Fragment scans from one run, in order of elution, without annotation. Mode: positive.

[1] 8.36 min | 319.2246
210.969; 0.026
231.065; 0.037
288.172; 0.082
290.164; 0.031
291.074; 0.028
296.115; 0.032
308.682; 0.049
317.092; 0.027
317.209; 0.028
319.220; 1.000

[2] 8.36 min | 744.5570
124.999; 0.051
184.074; 1.000
186.074; 0.039
308.292; 0.037
342.311; 0.034
601.515; 0.054
602.524; 0.039
741.473; 0.057
742.539; 0.066
744.557; 0.212

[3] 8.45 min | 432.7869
166.053; 0.230
184.070; 0.091
282.162; 0.172
285.176; 0.141
300.683; 0.099
303.188; 0.321
321.209; 0.091
359.245; 0.146
431.283; 0.134
432.786; 1.000

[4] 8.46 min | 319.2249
130.999; 0.053
149.008; 0.053
189.160; 0.055
226.133; 0.069
247.229; 0.053
274.141; 0.055
285.255; 0.073
303.191; 0.082
317.237; 0.063
319.224; 1.000

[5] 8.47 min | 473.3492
217.129; 0.082
285.170; 0.089
303.184; 0.146
322.226; 1.000
322.728; 0.315
323.227; 0.055
359.209; 0.101
377.221; 0.060
471.269; 0.054
473.346; 0.119

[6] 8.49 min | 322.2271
81.066; 0.173
149.130; 0.190
223.046; 0.225
265.249; 0.235
267.304; 0.131
285.244; 0.160
291.176; 0.199
303.187; 0.245
320.228; 0.229
322.226; 1.000

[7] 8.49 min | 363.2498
107.084; 0.035
119.088; 0.027
149.028; 0.060
195.123; 0.029
196.125; 0.039
230.056; 0.036
253.118; 0.034
263.208; 0.025
361.235; 0.072
363.253; 1.000

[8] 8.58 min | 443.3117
85.028; 0.036
130.060; 0.022
273.167; 0.025
332.694; 0.026
335.257; 0.024
339.181; 0.026
349.686; 0.025
375.261; 0.053
438.182; 0.027
443.311; 1.000

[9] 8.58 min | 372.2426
109.099; 0.214
121.103; 0.435
131.004; 0.292
149.011; 0.363
198.109; 0.315
261.215; 0.351
317.183; 0.524
335.194; 0.369
370.265; 0.238
372.239; 1.000

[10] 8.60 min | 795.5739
184.075; 0.219
355.270; 0.050
375.251; 1.000
376.252; 0.205
443.314; 0.340
444.319; 0.102
461.315; 0.082
538.519; 0.083
651.535; 0.112
792.559; 0.091

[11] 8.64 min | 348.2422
95.087; 0.038
112.029; 0.145
223.049; 0.087
230.137; 0.119
293.176; 0.049
311.190; 0.128
329.202; 0.096
329.255; 0.043
346.237; 0.046
348.242; 1.000

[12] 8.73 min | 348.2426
97.099; 0.069
131.004; 0.112
149.012; 0.079
223.048; 0.061
230.139; 0.109
293.178; 0.076
311.189; 0.324
312.193; 0.070
329.201; 0.205
348.243; 1.000

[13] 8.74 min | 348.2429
95.082; 0.038
112.028; 0.054
131.000; 0.042
167.024; 0.036
223.050; 0.074
293.176; 0.067
311.189; 0.263
312.191; 0.048
329.199; 0.221
348.241; 1.000

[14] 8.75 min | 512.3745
112.029; 0.042
230.136; 0.161
293.179; 0.068
311.189; 0.310
329.200; 0.098
348.242; 1.000
348.744; 0.373
349.246; 0.092
510.390; 0.056
512.373; 0.173

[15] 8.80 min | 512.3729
223.048; 0.052
230.136; 0.096
293.180; 0.046
311.190; 0.225
329.200; 0.141
348.241; 1.000
348.743; 0.373
349.242; 0.084
510.393; 0.056
512.373; 0.160

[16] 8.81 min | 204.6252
81.069; 0.193
121.102; 0.149
131.002; 0.464
137.132; 0.082
149.011; 0.546
149.131; 0.086
167.024; 0.102
184.116; 0.080
193.117; 1.000
202.125; 0.169

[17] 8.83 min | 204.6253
81.069; 0.056
95.086; 0.056
131.001; 0.230
135.118; 0.069
149.013; 0.341
149.134; 0.058
167.022; 0.217
193.118; 1.000
194.118; 0.066
202.123; 0.239

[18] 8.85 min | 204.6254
95.084; 0.076
121.100; 0.072
131.001; 0.378
149.012; 0.593
167.023; 0.426
184.111; 0.138
185.035; 0.066
193.118; 1.000
195.119; 0.061
202.122; 0.254

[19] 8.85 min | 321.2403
75.055; 0.092
95.075; 0.077
105.045; 0.080
221.078; 0.080
269.132; 0.112
285.224; 0.080
305.246; 0.479
319.166; 0.100
319.227; 0.163
321.236; 1.000

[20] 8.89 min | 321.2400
83.083; 0.068
166.094; 0.065
178.129; 0.051
294.691; 0.049
296.135; 0.047
303.281; 0.056
305.198; 0.056
305.249; 0.101
319.257; 0.052
321.238; 1.000

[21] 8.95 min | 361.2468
81.070; 0.363
95.085; 0.324
112.031; 0.587
131.000; 0.944
149.013; 0.944
223.047; 0.374
311.188; 1.000
312.198; 0.424
337.202; 0.955
338.201; 0.313

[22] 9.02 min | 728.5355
243.143; 0.123
337.205; 0.175
374.258; 1.000
374.760; 0.466
375.259; 0.116
377.266; 0.347
378.269; 0.081
551.397; 0.460
551.897; 0.391
552.401; 0.112

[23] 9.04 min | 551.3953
149.014; 0.078
197.119; 0.080
206.126; 0.116
243.143; 0.144
319.197; 0.067
337.204; 0.171
374.259; 1.000
374.759; 0.521
375.257; 0.099
551.393; 0.130

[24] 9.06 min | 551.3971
197.120; 0.077
206.124; 0.041
243.144; 0.057
319.193; 0.046
337.204; 0.133
338.207; 0.041
374.258; 1.000
374.757; 0.364
375.261; 0.116
551.397; 0.118

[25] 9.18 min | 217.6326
95.085; 0.163
96.091; 0.108
123.115; 0.276
127.113; 0.118
131.000; 0.958
149.012; 1.000
167.023; 0.972
175.148; 0.143
197.119; 0.839
206.124; 0.842

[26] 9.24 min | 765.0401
184.073; 0.863
343.194; 0.700
361.204; 0.555
410.757; 0.301
478.329; 0.781
479.331; 0.247
587.900; 1.000
588.402; 0.981
588.901; 0.397
627.539; 0.213

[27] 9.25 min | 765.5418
184.072; 0.819
343.194; 1.000
344.197; 0.146
361.205; 0.348
410.763; 0.259
478.329; 0.892
587.903; 0.963
588.402; 0.784
588.899; 0.272
627.537; 0.121

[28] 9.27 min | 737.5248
184.073; 1.000
263.236; 0.883
335.165; 0.776
382.246; 0.669
383.245; 0.719
383.744; 0.676
386.253; 0.588
409.204; 0.671
560.389; 0.527
560.886; 0.535

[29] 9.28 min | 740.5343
184.074; 1.000
263.236; 0.153
383.245; 0.295
383.749; 0.111
386.260; 0.239
560.381; 0.143
561.382; 0.110
563.396; 0.141
563.903; 0.116
601.521; 0.126

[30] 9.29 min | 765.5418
184.075; 0.411
343.194; 0.835
361.204; 0.354
410.762; 0.160
478.328; 0.849
479.339; 0.184
587.901; 1.000
588.406; 0.678
588.906; 0.285
627.537; 0.158

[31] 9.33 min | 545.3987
123.117; 0.143
319.202; 0.227
325.203; 0.114
337.198; 0.192
366.270; 0.279
366.767; 0.279
368.261; 1.000
368.758; 0.477
374.259; 0.507
542.413; 0.121

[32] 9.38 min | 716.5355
184.074; 0.266
319.197; 0.184
337.204; 0.462
362.260; 0.271
374.259; 1.000
374.759; 0.443
539.398; 0.233
539.899; 0.253
551.396; 0.360
551.900; 0.264

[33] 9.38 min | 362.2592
112.027; 0.153
121.033; 0.167
149.011; 0.193
206.124; 0.098
215.139; 0.138
319.196; 0.114
331.214; 0.179
337.203; 0.244
355.216; 0.128
362.256; 1.000

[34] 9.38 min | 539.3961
131.003; 0.196
319.198; 0.231
337.207; 0.508
338.205; 0.213
362.260; 0.790
362.760; 0.318
374.257; 1.000
374.760; 0.628
395.348; 0.172
539.400; 0.401

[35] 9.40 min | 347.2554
147.118; 0.042
217.149; 0.051
220.794; 0.062
239.241; 0.066
296.090; 0.074
313.210; 0.059
328.782; 0.049
339.158; 0.051
345.232; 0.059
347.255; 1.000

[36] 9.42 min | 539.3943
337.204; 0.273
359.244; 0.155
362.258; 0.588
362.762; 0.159
374.258; 1.000
374.757; 0.511
375.258; 0.112
395.355; 0.179
536.364; 0.119
539.392; 0.284

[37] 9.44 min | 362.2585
112.028; 0.081
131.002; 0.111
149.011; 0.202
243.139; 0.098
319.201; 0.096
331.218; 0.084
337.207; 0.245
338.206; 0.063
360.728; 0.066
362.257; 1.000

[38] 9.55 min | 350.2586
112.029; 0.058
131.001; 0.056
223.047; 0.061
239.237; 0.073
313.206; 0.076
313.273; 0.092
331.216; 0.209
331.285; 0.081
348.257; 0.086
350.259; 1.000

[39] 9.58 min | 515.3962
112.029; 0.050
223.048; 0.053
231.144; 0.149
313.205; 0.115
331.214; 0.133
350.259; 1.000
350.759; 0.379
351.260; 0.100
387.240; 0.091
515.398; 0.246

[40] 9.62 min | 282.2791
83.085; 0.129
97.065; 0.085
97.101; 0.109
111.083; 0.107
123.088; 0.102
187.067; 0.097
195.176; 0.102
247.238; 0.114
265.252; 0.158
282.277; 1.000

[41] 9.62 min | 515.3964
131.000; 0.051
142.027; 0.209
231.143; 0.129
313.205; 0.137
331.217; 0.146
350.258; 1.000
350.759; 0.449
387.245; 0.071
513.354; 0.154
515.392; 0.210

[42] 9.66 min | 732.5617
184.073; 0.243
244.151; 0.105
339.220; 0.078
376.273; 0.469
376.776; 0.233
379.282; 1.000
380.286; 0.167
554.420; 0.306
554.922; 0.241
732.551; 0.100

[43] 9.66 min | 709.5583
184.073; 0.668
353.266; 1.000
354.270; 0.167
363.266; 0.108
376.277; 0.098
379.281; 0.742
380.285; 0.117
528.405; 0.091
706.539; 0.280
707.543; 0.117

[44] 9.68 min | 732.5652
184.073; 0.216
244.152; 0.101
339.221; 0.078
376.274; 0.372
376.775; 0.170
379.281; 1.000
380.285; 0.198
554.421; 0.237
554.922; 0.163
732.557; 0.076

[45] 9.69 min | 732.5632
184.074; 0.271
244.152; 0.085
376.274; 0.360
376.776; 0.171
379.282; 1.000
380.285; 0.188
554.421; 0.243
554.922; 0.169
555.422; 0.059
732.554; 0.097

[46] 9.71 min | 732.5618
184.073; 0.585
244.153; 0.085
339.221; 0.080
376.274; 0.329
376.776; 0.157
379.281; 1.000
380.284; 0.189
554.421; 0.248
554.921; 0.235
732.556; 0.208

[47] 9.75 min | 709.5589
124.999; 0.046
184.074; 1.000
185.077; 0.056
353.266; 0.331
354.268; 0.077
363.269; 0.035
379.281; 0.536
380.287; 0.085
706.537; 0.378
707.545; 0.128

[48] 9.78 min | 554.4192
244.151; 0.174
321.211; 0.064
339.221; 0.186
340.227; 0.069
357.231; 0.053
376.274; 1.000
376.776; 0.489
377.280; 0.127
377.778; 0.050
554.425; 0.176

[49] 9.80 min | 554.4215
131.000; 0.048
207.132; 0.051
244.152; 0.224
339.220; 0.289
339.287; 0.064
357.230; 0.129
376.274; 1.000
376.775; 0.354
377.278; 0.080
554.421; 0.213

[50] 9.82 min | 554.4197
207.130; 0.080
244.153; 0.079
321.209; 0.070
339.222; 0.235
340.223; 0.080
376.273; 1.000
376.776; 0.523
377.278; 0.089
413.257; 0.067
554.422; 0.266

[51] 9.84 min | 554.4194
131.003; 0.067
207.132; 0.081
244.152; 0.135
339.220; 0.258
340.223; 0.049
357.232; 0.051
376.273; 1.000
376.776; 0.419
377.277; 0.073
554.420; 0.175

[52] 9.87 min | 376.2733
149.016; 0.153
244.153; 0.171
247.242; 0.110
265.252; 0.332
339.221; 0.903
339.291; 0.171
340.221; 0.235
357.231; 0.322
357.299; 0.203
376.274; 1.000

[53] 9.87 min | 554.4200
112.028; 0.063
244.152; 0.151
339.221; 0.241
340.226; 0.054
357.232; 0.082
376.273; 1.000
376.775; 0.497
377.277; 0.125
395.251; 0.057
554.417; 0.257

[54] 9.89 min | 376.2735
131.001; 0.091
149.013; 0.095
223.050; 0.091
265.254; 0.198
339.221; 0.384
339.288; 0.165
340.222; 0.106
357.233; 0.190
357.303; 0.146
376.275; 1.000

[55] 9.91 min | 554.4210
131.003; 0.040
244.148; 0.102
321.209; 0.055
339.220; 0.197
357.231; 0.062
376.274; 1.000
376.776; 0.430
377.278; 0.086
413.259; 0.034
554.419; 0.162

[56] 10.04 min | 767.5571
184.073; 1.000
343.194; 0.493
344.196; 0.130
361.205; 0.215
410.760; 0.229
478.328; 0.554
588.906; 0.550
589.410; 0.430
589.908; 0.111
627.536; 0.214

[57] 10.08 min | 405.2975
81.072; 0.057
164.993; 0.065
171.137; 0.434
172.142; 0.063
209.086; 0.088
233.018; 0.055
359.308; 0.061
385.764; 0.105
386.761; 0.080
405.296; 1.000

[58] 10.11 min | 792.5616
184.073; 1.000
185.077; 0.131
357.287; 0.039
504.343; 0.045
614.413; 0.038
651.534; 0.288
652.537; 0.100
653.544; 0.072
790.564; 0.224
792.562; 0.211

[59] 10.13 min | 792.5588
124.999; 0.055
184.074; 1.000
185.076; 0.097
504.349; 0.082
612.403; 0.046
651.535; 0.269
652.539; 0.141
653.548; 0.070
782.568; 0.070
790.574; 0.198

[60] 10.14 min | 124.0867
116.969; 0.061
124.087; 1.000

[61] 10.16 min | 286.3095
113.054; 0.079
242.195; 0.060
284.289; 0.237
286.307; 1.000

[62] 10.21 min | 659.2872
299.258; 0.009
639.318; 0.010
641.476; 0.007
655.456; 0.010
655.528; 0.012
656.424; 0.008
656.470; 0.009
657.469; 0.046
657.543; 0.022
659.285; 1.000

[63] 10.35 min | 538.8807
86.096; 0.087
343.191; 0.432
361.208; 0.087
410.765; 1.000
411.265; 0.365
478.325; 0.253
479.333; 0.138
536.252; 0.084
536.343; 0.085
537.358; 0.137

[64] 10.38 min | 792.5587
146.982; 0.064
184.073; 1.000
185.078; 0.071
651.533; 0.185
652.538; 0.111
653.548; 0.057
654.557; 0.037
733.486; 0.047
790.574; 0.310
792.566; 0.195

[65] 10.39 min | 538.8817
225.039; 0.137
264.268; 0.185
343.193; 0.947
356.074; 0.193
361.208; 0.388
362.208; 0.243
410.762; 1.000
411.266; 0.675
478.328; 0.754
479.321; 0.219

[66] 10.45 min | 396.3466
83.084; 0.082
86.096; 0.584
95.084; 0.062
132.102; 1.000
133.104; 0.182
350.346; 0.070
351.339; 0.060
378.332; 0.057
394.301; 0.070
396.343; 0.754

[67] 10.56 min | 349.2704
107.083; 0.045
153.127; 0.045
161.124; 0.027
184.071; 0.078
277.233; 0.026
287.248; 0.027
305.248; 0.026
347.220; 0.028
347.258; 0.084
349.272; 1.000

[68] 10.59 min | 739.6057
184.073; 0.373
361.272; 0.054
378.277; 0.041
379.279; 0.031
381.297; 1.000
382.299; 0.180
383.301; 0.031
597.534; 0.028
601.517; 0.092
602.526; 0.032

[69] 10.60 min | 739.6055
184.074; 0.446
361.274; 0.103
378.283; 0.068
379.284; 0.036
381.297; 1.000
382.300; 0.200
597.520; 0.049
599.513; 0.044
601.519; 0.143
602.523; 0.043

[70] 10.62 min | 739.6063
184.073; 0.706
185.076; 0.056
186.080; 0.054
361.278; 0.208
362.277; 0.049
378.276; 0.115
381.297; 1.000
382.300; 0.196
601.520; 0.115
736.574; 0.059

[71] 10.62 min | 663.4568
299.259; 0.678
383.142; 0.337
439.199; 0.500
440.220; 0.281
495.263; 0.878
551.325; 0.761
607.390; 0.571
660.493; 0.337
661.498; 0.298
663.454; 1.000

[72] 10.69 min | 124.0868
123.091; 0.156
124.040; 0.469
124.086; 1.000

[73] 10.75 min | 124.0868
107.061; 0.071
124.086; 1.000

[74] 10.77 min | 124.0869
123.059; 0.068
124.039; 0.346
124.087; 1.000
124.136; 0.054

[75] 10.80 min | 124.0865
123.092; 0.187
124.039; 0.392
124.087; 1.000

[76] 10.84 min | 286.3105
85.101; 0.065
121.084; 0.090
149.020; 0.090
185.119; 0.063
202.129; 0.061
249.247; 0.104
268.301; 0.053
275.254; 0.097
284.260; 0.056
286.312; 1.000

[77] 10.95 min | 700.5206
125.002; 0.066
151.149; 0.039
184.072; 1.000
185.076; 0.080
313.271; 0.086
337.273; 0.160
338.276; 0.043
561.519; 0.064
563.499; 0.077
700.527; 0.170

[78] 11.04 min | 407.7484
163.019; 0.683
166.059; 0.333
189.007; 0.400
224.110; 0.383
225.037; 0.375
333.134; 0.333
334.163; 0.350
337.169; 1.000
340.164; 0.308
364.744; 0.308

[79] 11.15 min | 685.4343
115.077; 0.102
184.074; 0.200
233.176; 0.072
237.232; 0.098
299.255; 0.124
462.287; 0.085
477.356; 0.080
682.531; 0.148
683.537; 0.080
685.431; 1.000

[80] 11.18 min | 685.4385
125.981; 0.029
184.074; 0.025
307.279; 0.028
325.272; 0.031
337.220; 0.025
339.301; 0.054
681.505; 0.027
683.471; 0.047
683.557; 0.038
685.433; 1.000

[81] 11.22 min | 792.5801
124.999; 0.050
184.073; 1.000
651.534; 0.152
652.533; 0.055
653.548; 0.050
730.478; 0.049
788.550; 0.101
789.558; 0.092
790.548; 0.154
792.586; 0.207

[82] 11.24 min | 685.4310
307.257; 0.042
339.294; 0.065
340.292; 0.054
365.268; 0.044
390.277; 0.048
398.763; 0.071
399.264; 0.073
415.362; 0.049
683.555; 0.048
685.435; 1.000

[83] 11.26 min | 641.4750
125.095; 0.046
150.064; 0.041
279.233; 0.049
370.220; 0.044
389.243; 0.056
479.191; 0.042
638.518; 0.046
639.393; 0.049
639.468; 0.210
641.471; 1.000

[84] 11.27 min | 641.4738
175.107; 0.046
188.150; 0.043
196.145; 0.049
220.217; 0.048
464.059; 0.058
597.302; 0.045
638.462; 0.054
639.449; 0.115
639.552; 0.065
641.470; 1.000

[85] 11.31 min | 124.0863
123.053; 0.045
123.091; 0.196
124.037; 0.505
124.087; 1.000

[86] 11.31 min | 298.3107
124.080; 0.054
214.097; 0.112
230.218; 0.079
257.250; 0.086
279.150; 0.122
298.313; 1.000

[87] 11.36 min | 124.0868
84.044; 0.073
124.087; 1.000

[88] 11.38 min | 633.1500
175.139; 0.149
214.132; 0.117
307.271; 0.156
587.503; 0.195
615.469; 0.156
630.396; 0.120
630.445; 0.273
631.460; 0.253
631.520; 0.136
633.152; 1.000

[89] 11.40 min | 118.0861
112.953; 0.136
118.087; 1.000

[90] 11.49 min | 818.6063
125.000; 0.073
146.983; 0.038
184.073; 1.000
185.073; 0.052
755.512; 0.027
756.512; 0.020
814.574; 0.031
815.568; 0.051
816.578; 0.063
818.600; 0.222

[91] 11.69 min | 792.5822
124.999; 0.046
184.074; 1.000
185.077; 0.062
186.078; 0.022
651.531; 0.093
652.544; 0.043
653.547; 0.069
654.555; 0.030
790.560; 0.034
792.589; 0.197

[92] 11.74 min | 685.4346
101.096; 0.022
184.073; 0.107
339.291; 0.027
349.254; 0.030
444.372; 0.025
547.502; 0.032
682.564; 0.022
683.512; 0.046
683.560; 0.027
685.431; 1.000

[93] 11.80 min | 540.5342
178.170; 0.132
262.251; 0.143
282.276; 0.531
283.277; 0.117
300.242; 0.117
300.289; 1.000
302.301; 0.128
398.354; 0.103
475.496; 0.095
540.531; 0.989

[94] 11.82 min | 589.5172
165.130; 0.185
262.248; 0.133
307.266; 0.146
459.417; 0.112
571.512; 0.259
574.555; 0.110
586.485; 0.117
587.411; 0.133
587.537; 0.144
589.523; 1.000

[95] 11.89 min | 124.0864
97.966; 0.066
124.087; 1.000

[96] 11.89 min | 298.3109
83.085; 0.091
91.057; 0.069
98.097; 0.095
121.097; 0.076
184.075; 0.091
214.109; 0.087
233.223; 0.160
251.238; 0.124
252.237; 0.146
298.313; 1.000

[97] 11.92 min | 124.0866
123.084; 0.070
123.935; 0.049
124.040; 0.653
124.088; 1.000
124.141; 0.043

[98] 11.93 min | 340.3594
88.075; 0.034
159.014; 0.036
254.292; 0.027
257.089; 0.041
285.296; 0.037
303.308; 0.059
338.345; 0.185
340.354; 1.000

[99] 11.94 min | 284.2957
81.069; 0.061
84.080; 0.081
153.129; 0.042
224.122; 0.087
265.253; 0.074
284.292; 1.000

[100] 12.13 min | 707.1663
117.092; 0.063
184.072; 0.686
495.254; 0.070
563.496; 0.166
564.516; 0.116
704.507; 0.120
704.569; 0.166
705.530; 0.065
705.577; 0.098
707.168; 1.000

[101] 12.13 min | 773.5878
125.000; 0.036
184.073; 1.000
185.076; 0.120
385.276; 0.072
392.292; 0.047
628.539; 0.145
629.540; 0.080
769.587; 0.168
770.593; 0.156
773.590; 0.053

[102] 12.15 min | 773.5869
125.000; 0.036
184.073; 1.000
185.077; 0.140
385.274; 0.092
628.538; 0.130
629.543; 0.089
769.583; 0.152
770.594; 0.137
771.581; 0.042
773.589; 0.080

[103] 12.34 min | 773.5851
124.999; 0.033
184.073; 1.000
185.076; 0.078
385.275; 0.069
628.533; 0.070
629.545; 0.067
630.549; 0.024
769.584; 0.061
770.590; 0.051
773.587; 0.143

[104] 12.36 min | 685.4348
117.090; 0.025
132.165; 0.009
176.136; 0.008
184.069; 0.009
291.210; 0.010
325.268; 0.009
547.500; 0.008
623.843; 0.011
683.541; 0.023
685.433; 1.000

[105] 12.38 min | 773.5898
125.001; 0.037
184.074; 1.000
185.077; 0.099
385.273; 0.042
628.537; 0.085
629.545; 0.059
769.593; 0.095
770.570; 0.054
771.570; 0.022
773.591; 0.182

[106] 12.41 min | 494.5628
139.146; 0.048
191.136; 0.028
241.180; 0.044
268.295; 0.044
308.041; 0.038
333.272; 0.031
341.352; 0.038
452.482; 0.030
491.563; 0.040
494.566; 1.000

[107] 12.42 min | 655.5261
107.047; 0.037
128.145; 0.038
133.099; 0.034
174.061; 0.040
517.426; 0.036
522.822; 0.033
636.583; 0.032
652.480; 0.034
653.513; 0.056
655.527; 1.000

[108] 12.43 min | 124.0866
123.091; 0.151
124.040; 0.106
124.086; 1.000
124.146; 0.013

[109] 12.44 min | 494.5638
146.989; 0.018
238.965; 0.020
257.183; 0.020
258.215; 0.018
402.801; 0.020
464.091; 0.025
491.394; 0.018
492.543; 0.035
492.974; 0.020
494.565; 1.000

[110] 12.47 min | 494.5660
95.088; 0.025
123.114; 0.028
184.082; 0.018
189.088; 0.021
200.101; 0.015
242.287; 0.019
257.208; 0.020
408.820; 0.030
492.533; 0.021
494.566; 1.000

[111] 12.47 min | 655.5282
139.054; 0.053
227.163; 0.059
265.900; 0.043
270.237; 0.038
356.259; 0.053
445.349; 0.038
576.042; 0.044
653.474; 0.041
653.510; 0.079
655.529; 1.000

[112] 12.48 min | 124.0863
85.043; 0.055
124.088; 1.000

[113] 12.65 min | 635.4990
82.075; 0.051
306.253; 0.056
328.237; 0.117
329.240; 0.084
330.255; 0.148
493.451; 0.068
633.156; 0.128
633.461; 0.104
633.537; 0.162
635.496; 1.000

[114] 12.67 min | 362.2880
106.064; 1.000
106.096; 0.053
107.067; 0.094
362.293; 0.106

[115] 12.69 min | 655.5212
184.030; 0.049
197.213; 0.052
313.238; 0.049
327.222; 0.053
378.285; 0.047
523.070; 0.050
624.818; 0.053
647.338; 0.044
653.507; 0.083
655.523; 1.000

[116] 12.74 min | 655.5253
165.169; 0.118
174.027; 0.062
231.806; 0.069
311.304; 0.071
377.256; 0.073
628.492; 0.064
636.974; 0.064
652.483; 0.102
653.494; 0.254
655.525; 1.000

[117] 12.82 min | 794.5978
124.998; 0.047
184.073; 1.000
185.079; 0.109
651.537; 0.033
653.545; 0.045
733.511; 0.035
790.567; 0.078
792.541; 0.065
792.587; 0.103
794.601; 0.715

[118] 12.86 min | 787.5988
146.980; 0.078
184.073; 1.000
185.079; 0.063
600.516; 0.032
724.492; 0.031
725.500; 0.025
783.575; 0.135
784.582; 0.180
785.578; 0.049
787.603; 0.137

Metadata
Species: Mus musculus
Instrument: maXis
Study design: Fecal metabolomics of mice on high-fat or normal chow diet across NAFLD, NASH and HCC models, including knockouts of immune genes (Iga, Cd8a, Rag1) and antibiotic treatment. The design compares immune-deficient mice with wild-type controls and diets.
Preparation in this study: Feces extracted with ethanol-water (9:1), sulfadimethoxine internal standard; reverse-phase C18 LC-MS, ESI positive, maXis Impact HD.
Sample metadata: extract: ethanol-water (9:1); health: HCC; antibiotics: none; time: 11 months; material: feces; method: reverse phase C18, ESI positive, maXis Impact HD; strain: C57Bl/6; treatment: high-fat diet
Project: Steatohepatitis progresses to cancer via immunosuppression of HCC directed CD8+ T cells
